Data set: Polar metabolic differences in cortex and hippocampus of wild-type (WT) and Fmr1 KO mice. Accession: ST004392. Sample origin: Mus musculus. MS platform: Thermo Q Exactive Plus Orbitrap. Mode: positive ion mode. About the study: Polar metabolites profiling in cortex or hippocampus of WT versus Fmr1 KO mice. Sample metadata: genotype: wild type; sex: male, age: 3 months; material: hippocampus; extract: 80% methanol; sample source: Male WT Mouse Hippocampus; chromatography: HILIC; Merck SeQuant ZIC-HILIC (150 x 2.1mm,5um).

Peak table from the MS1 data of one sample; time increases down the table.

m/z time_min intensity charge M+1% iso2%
120.091 4.98 5.9e4 - - -
295.140 4.98 4.3e4 - - -
383.130 5.01 1.5e5 - - -
428.204 5.01 1.4e5 - - -
118.082 5.01 6.8e4 - - -
151.087 5.01 6.2e4 - - -
113.071 5.01 5.6e4 - - -
127.087 5.01 4.9e4 - - -
232.154 5.01 4.9e4 - - -
486.292 5.01 4.6e4 - - -
330.059 5.03 4.1e5 - - -
202.014 5.03 1.8e5 - - -
362.085 5.03 1.3e5 - - -
785.067 5.03 9.5e4 - - -
468.065 5.03 5.8e4 - - -
339.264 5.03 5.2e4 - - -
324.216 5.03 4.3e4 - - -
106.087 5.03 3.7e4 - - -
102.128 5.06 1.7e5 - - -
140.071 5.06 1.6e5 - - -
246.145 5.06 1.6e5 - - -
159.084 5.06 1.3e5 - - -
289.040 5.06 1.1e5 - - -
117.139 5.06 8.9e4 - - -
122.071 5.06 8.5e4 - - -
253.118 5.06 6.5e4 - - -
284.143 5.06 5.1e4 - - -
85.029 5.08 4.7e5 - - -
401.250 5.08 1.6e5 - - -
84.081 5.08 1.4e5 - - -
203.103 5.08 1.4e5 - - -
284.961 5.08 9.1e4 - - -
130.123 5.08 7.4e4 - - -
241.179 5.08 7.3e4 - - -
102.092 5.10 3.6e5 - - -
139.061 5.10 3.4e5 - - -
150.027 5.10 1.3e5 - - -
72.045 5.10 1.3e5 - - -
111.044 5.10 1.1e5 - - -
277.199 5.10 1.0e5 - - -
